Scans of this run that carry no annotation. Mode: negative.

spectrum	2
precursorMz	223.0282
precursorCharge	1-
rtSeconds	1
| Mass | Int. |
| ----- | ----- |
| 60.9934 | 1 |
| 73.9222 | 1 |
| 74.9894 | 3 |
| 93.0001 | 4 |
| 149.0086 | 3 |
| 169.1750 | 1 |
| 180.8621 | 1 |
| 194.9811 | 1 |
| 206.9963 | 3 |
| 223.0281 | 100 |

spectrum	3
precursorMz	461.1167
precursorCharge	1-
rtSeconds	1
| Mass | Int. |
| ----- | ----- |
| 89.0414 | 91 |
| 116.1532 | 5 |
| 129.0005 | 5 |
| 275.1297 | 5 |
| 281.0164 | 25 |
| 282.9961 | 10 |
| 339.0042 | 12 |
| 355.0340 | 7 |
| 371.0662 | 100 |
| 445.0863 | 7 |

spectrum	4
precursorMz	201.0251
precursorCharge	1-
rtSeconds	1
| Mass | Int. |
| ----- | ----- |
| 59.0124 | 100 |
| 158.8920 | 13 |
| 159.0143 | 6 |
| 159.8927 | 7 |
| 201.0251 | 12 |

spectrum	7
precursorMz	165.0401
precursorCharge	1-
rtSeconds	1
| Mass | Int. |
| ----- | ----- |
| 74.9895 | 4 |
| 92.9999 | 6 |
| 149.0085 | 100 |
| 165.0400 | 15 |

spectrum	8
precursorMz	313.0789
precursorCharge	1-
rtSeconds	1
| Mass | Int. |
| ----- | ----- |
| 74.9893 | 14 |
| 91.0207 | 100 |
| 93.0002 | 14 |
| 173.1592 | 6 |
| 205.1019 | 5 |
| 223.0275 | 8 |
| 304.3575 | 6 |

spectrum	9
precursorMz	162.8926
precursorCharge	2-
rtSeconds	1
| Mass | Int. |
| ----- | ----- |
| 54.6324 | 1 |
| 64.0179 | 1 |
| 65.3152 | 1 |
| 105.0446 | 6 |
| 105.5649 | 1 |
| 145.0764 | 1 |
| 145.8896 | 3 |
| 162.8925 | 100 |
| 175.5275 | 1 |

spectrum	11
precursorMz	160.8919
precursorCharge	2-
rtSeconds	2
| Mass | Int. |
| ----- | ----- |
| 57.2943 | 1 |
| 59.0124 | 2 |
| 63.8336 | 2 |
| 95.1384 | 2 |
| 116.9271 | 5 |
| 143.8888 | 3 |
| 148.3640 | 2 |
| 160.8919 | 100 |

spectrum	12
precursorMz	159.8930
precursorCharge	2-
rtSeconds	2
| Mass | Int. |
| ----- | ----- |
| 51.4468 | 2 |
| 62.3697 | 2 |
| 67.8332 | 2 |
| 92.1740 | 2 |
| 96.4956 | 2 |
| 99.3997 | 2 |
| 104.0619 | 2 |
| 142.8900 | 3 |
| 159.8931 | 100 |
| 161.5382 | 2 |

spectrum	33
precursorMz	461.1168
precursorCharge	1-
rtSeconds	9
| Mass | Int. |
| ----- | ----- |
| 80.0581 | 4 |
| 81.1065 | 4 |
| 89.0414 | 79 |
| 146.1549 | 5 |
| 186.8896 | 5 |
| 281.0167 | 28 |
| 282.9981 | 6 |
| 339.0052 | 9 |
| 371.0660 | 100 |
| 445.0858 | 10 |

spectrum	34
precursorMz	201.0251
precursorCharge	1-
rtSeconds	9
| Mass | Int. |
| ----- | ----- |
| 59.0124 | 100 |
| 158.8922 | 10 |
| 159.0145 | 7 |
| 159.8929 | 5 |
| 201.0246 | 9 |

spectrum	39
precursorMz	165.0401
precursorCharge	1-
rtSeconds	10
| Mass | Int. |
| ----- | ----- |
| 59.0124 | 9 |
| 75.0073 | 65 |
| 91.0208 | 4 |
| 93.0000 | 5 |
| 99.0076 | 6 |
| 129.0181 | 6 |
| 147.0287 | 8 |
| 149.0086 | 100 |
| 165.0397 | 51 |

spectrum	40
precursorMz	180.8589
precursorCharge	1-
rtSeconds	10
| Mass | Int. |
| ----- | ----- |
| 71.0125 | 1 |
| 123.0550 | 1 |
| 180.8584 | 100 |

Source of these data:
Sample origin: Homo sapiens
Acquired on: Thermo Scientific Q Exactive Orbitrap
Method: lipidomics negative mode
Treatment: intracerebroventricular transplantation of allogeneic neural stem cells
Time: 6 months after transplantation
Material: cerebrospinal fluid
Clinical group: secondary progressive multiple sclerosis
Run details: time group: FU6
Study: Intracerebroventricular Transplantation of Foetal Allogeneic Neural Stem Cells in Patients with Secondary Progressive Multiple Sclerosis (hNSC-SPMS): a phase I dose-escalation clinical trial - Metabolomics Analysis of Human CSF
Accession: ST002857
